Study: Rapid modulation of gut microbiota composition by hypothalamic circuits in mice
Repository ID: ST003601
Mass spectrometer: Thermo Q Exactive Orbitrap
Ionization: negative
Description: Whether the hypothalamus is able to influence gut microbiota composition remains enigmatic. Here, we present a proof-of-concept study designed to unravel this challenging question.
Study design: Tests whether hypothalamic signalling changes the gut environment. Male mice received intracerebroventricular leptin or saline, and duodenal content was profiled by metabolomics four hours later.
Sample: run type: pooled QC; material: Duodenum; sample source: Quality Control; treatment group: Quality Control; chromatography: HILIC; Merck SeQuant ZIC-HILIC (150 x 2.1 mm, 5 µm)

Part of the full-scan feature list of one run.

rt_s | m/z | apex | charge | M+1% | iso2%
904 | 232.883 | 9.9e4 | - | - | -
904 | 218.906 | 9.6e4 | - | - | -
904 | 238.892 | 7.4e4 | - | - | -
904 | 129.032 | 3.2e4 | - | - | -
907 | 164.948 | 4.2e5 | - | - | -
907 | 91.028 | 3.4e5 | - | - | -
907 | 237.888 | 2.0e5 | - | - | -
907 | 196.886 | 8.1e4 | - | - | -
907 | 246.988 | 7.9e4 | - | - | -
907 | 88.989 | 7.1e4 | - | - | -
907 | 267.952 | 5.2e4 | - | - | -
907 | 118.905 | 3.9e4 | - | - | -
907 | 450.286 | 3.3e4 | - | - | -
907 | 175.982 | 3.2e4 | - | - | -
910 | 159.966 | 1.1e5 | - | - | -
910 | 154.920 | 9.9e4 | - | - | -
910 | 191.020 | 9.3e4 | - | - | -
910 | 233.930 | 7.0e4 | - | - | -
910 | 186.930 | 6.7e4 | - | - | -
910 | 301.887 | 3.3e4 | - | - | -
914 | 195.052 | 4.7e5 | - | - | -
914 | 132.869 | 4.6e5 | - | - | -
914 | 248.922 | 3.1e5 | - | - | -
914 | 181.939 | 3.1e5 | - | - | -
914 | 286.188 | 1.1e5 | - | - | -
914 | 135.972 | 6.1e4 | - | - | -
914 | 254.917 | 5.9e4 | - | - | -
914 | 173.058 | 4.4e4 | - | - | -
914 | 82.955 | 3.2e4 | - | - | -
914 | 165.032 | 3.1e4 | - | - | -
914 | 191.930 | 3.0e4 | - | - | -
914 | 160.045 | 2.6e4 | - | - | -
914 | 173.083 | 2.5e4 | - | - | -
917 | 134.866 | 2.7e5 | - | - | -
917 | 175.026 | 1.6e5 | - | - | -
917 | 155.047 | 9.5e4 | - | - | -
917 | 245.054 | 8.3e4 | - | - | -
917 | 306.076 | 4.4e4 | - | - | -
917 | 221.903 | 3.4e4 | - | - | -
920 | 91.028 | 4.3e5 | - | - | -
920 | 136.864 | 1.5e5 | - | - | -
920 | 191.856 | 1.4e5 | - | - | -
920 | 164.958 | 9.0e4 | - | - | -
920 | 241.899 | 7.0e4 | - | - | -
920 | 182.977 | 3.9e4 | - | - | -
920 | 62.985 | 3.5e4 | - | - | -
920 | 216.919 | 3.5e4 | - | - | -
920 | 227.078 | 2.4e4 | - | - | -
923 | 116.908 | 4.0e4 | - | - | -
923 | 153.032 | 4.0e4 | - | - | -
923 | 174.042 | 3.7e4 | - | - | -
923 | 249.923 | 2.9e4 | - | - | -
923 | 141.021 | 2.9e4 | - | - | -
926 | 228.999 | 1.9e5 | - | - | -
926 | 127.053 | 2.4e4 | - | - | -
930 | 315.204 | 9.2e4 | - | - | -
930 | 169.063 | 3.2e4 | - | - | -
933 | 258.182 | 3.4e5 | - | - | -
933 | 235.926 | 4.0e4 | - | - | -
936 | 63.993 | 8.2e4 | - | - | -
936 | 248.960 | 6.3e4 | - | - | -
936 | 415.270 | 2.6e4 | - | - | -
936 | 225.000 | 2.5e4 | - | - | -
939 | 90.999 | 4.4e5 | - | - | -
939 | 90.994 | 1.7e5 | - | - | -
939 | 216.877 | 1.5e5 | - | - | -
939 | 182.982 | 1.3e5 | - | - | -
939 | 158.848 | 7.8e4 | - | - | -
939 | 236.005 | 4.4e4 | - | - | -
939 | 183.005 | 4.1e4 | - | - | -
939 | 257.819 | 3.4e4 | - | - | -
939 | 166.834 | 3.3e4 | - | - | -
943 | 214.881 | 4.3e5 | - | - | -
943 | 91.027 | 4.0e5 | - | - | -
943 | 159.880 | 1.3e5 | - | - | -
943 | 185.867 | 1.0e5 | - | - | -
943 | 226.966 | 9.6e4 | - | - | -
943 | 453.286 | 7.1e4 | - | - | -
943 | 212.885 | 5.3e4 | - | - | -
943 | 197.890 | 4.2e4 | - | - | -
943 | 211.914 | 4.2e4 | - | - | -
943 | 84.944 | 4.1e4 | - | - | -
943 | 186.898 | 3.6e4 | - | - | -
943 | 158.047 | 2.7e4 | - | - | -
946 | 142.052 | 2.0e5 | - | - | -
946 | 201.125 | 1.1e5 | - | - | -
946 | 172.099 | 5.4e4 | - | - | -
946 | 130.985 | 4.6e4 | - | - | -
946 | 326.904 | 3.5e4 | - | - | -
946 | 163.041 | 2.6e4 | - | - | -
949 | 253.131 | 2.9e5 | - | - | -
949 | 381.190 | 5.0e4 | - | - | -
949 | 118.905 | 4.6e4 | - | - | -
949 | 82.947 | 4.6e4 | - | - | -
949 | 210.932 | 4.3e4 | - | - | -
949 | 144.924 | 3.2e4 | - | - | -
949 | 450.286 | 3.1e4 | - | - | -
952 | 161.877 | 8.9e4 | - | - | -
952 | 175.970 | 8.7e4 | - | - | -
952 | 170.872 | 6.5e4 | - | - | -
